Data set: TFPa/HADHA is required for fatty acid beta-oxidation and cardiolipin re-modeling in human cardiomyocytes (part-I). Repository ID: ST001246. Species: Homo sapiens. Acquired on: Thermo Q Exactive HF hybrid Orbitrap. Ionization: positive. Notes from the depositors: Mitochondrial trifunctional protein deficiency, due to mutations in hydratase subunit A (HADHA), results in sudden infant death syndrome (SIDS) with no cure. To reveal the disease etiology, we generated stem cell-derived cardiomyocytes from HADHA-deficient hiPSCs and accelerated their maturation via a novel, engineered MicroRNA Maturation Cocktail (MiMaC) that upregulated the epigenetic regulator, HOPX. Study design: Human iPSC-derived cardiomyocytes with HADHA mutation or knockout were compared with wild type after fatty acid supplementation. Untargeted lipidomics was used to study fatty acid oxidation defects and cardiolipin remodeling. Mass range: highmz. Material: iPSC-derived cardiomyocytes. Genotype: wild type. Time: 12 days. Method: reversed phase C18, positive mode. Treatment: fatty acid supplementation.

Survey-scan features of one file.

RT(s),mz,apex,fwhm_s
611,1887.546,7.1e4,4
611,1476.994,6.8e4,9
611,1497.972,5.9e4,8
611,1524.991,4.1e4,9
612,1268.128,9.6e4,4
612,1503.008,5.8e4,10
612,1886.541,5.3e4,4
612,1242.112,5.3e4,3
612,1523.986,5.2e4,10
612,1862.541,3.0e5,8
612,1406.013,1.4e5,9
612,1888.555,1.4e5,4
612,1423.040,1.2e5,9
612,1808.485,4.5e4,2
613,1458.042,2.2e5,7
613,1475.069,2.1e5,6
613,1449.054,1.9e5,6
613,1454.009,1.6e5,9
613,1480.024,1.4e5,9
613,1865.552,9.8e4,8
613,1269.131,9.3e4,4
613,1502.004,7.5e4,10
613,1834.503,5.8e4,3
613,1507.042,5.1e4,8
613,1732.463,2.7e5,4
613,1432.027,2.0e5,6
613,1352.372,8.8e4,4
614,1351.373,7.5e4,4
614,1350.373,6.1e4,4
614,1753.524,7.9e4,3
614,1486.066,3.9e4,6
614,1779.541,9.9e4,4
614,1805.556,8.9e4,4
614,1831.570,5.3e4,6
616,1682.447,4.0e5,3
616,1294.143,1.2e5,3
616,1656.430,1.1e5,2
616,1806.558,1.1e5,5
616,1484.056,1.1e5,7
616,1501.084,1.0e5,6
616,1506.038,6.3e4,8
616,1289.188,4.7e4,3
616,1527.098,4.6e4,10
616,1677.496,3.9e4,2
616,1508.051,3.7e4,7
616,1703.510,4.5e4,4
617,1704.513,5.6e4,4
617,1315.203,1.6e5,4
617,1450.279,1.3e5,4
617,1580.405,5.7e4,4
617,1602.464,5.1e4,3
618,1320.159,4.0e5,4
618,1606.416,3.0e5,3
618,1317.210,8.7e4,4
618,1601.461,5.0e4,3
618,1729.526,6.4e4,5
618,1476.295,1.9e5,3
618,1217.987,4.6e4,3
619,1502.310,9.9e4,3
619,1628.480,9.4e4,4
619,1627.477,8.6e4,4
619,1653.491,2.3e5,3
619,1244.002,7.0e4,3
619,1716.475,3.7e4,5
620,1755.540,7.5e4,4
620,1528.325,5.2e4,3
620,1743.425,6.8e4,1
620,1700.437,4.7e4,4
620,1800.371,3.8e4,3
621,1768.425,1.3e5,3
621,1781.556,7.6e4,3
621,1726.448,7.4e4,4
621,1826.390,5.5e4,3
621,1807.579,4.3e4,5
621,1271.023,4.3e4,8
621,1854.409,9.2e4,4
621,1913.371,4.5e4,5
621,1528.106,3.8e4,5
621,1709.541,9.5e4,4
621,1710.741,3.9e4,3
621,1635.391,3.8e4,2
622,1853.414,8.3e4,5
622,1855.410,7.6e4,4
622,1737.705,7.5e4,2
622,1708.536,3.1e5,4
622,1794.448,1.4e5,4
622,1752.463,6.7e4,5
622,1737.631,4.7e4,2
622,1736.762,4.3e4,2
622,1742.510,4.0e4,4
622,1937.384,3.8e4,6
623,1741.509,1.4e5,4
623,1735.546,8.8e4,2
623,1779.479,7.2e4,5
623,1938.386,5.4e4,5
623,1807.559,3.7e4,3
623,1834.587,4.4e4,4
624,1783.569,3.4e5,4
624,1820.465,1.4e5,4
624,1808.579,7.2e4,4
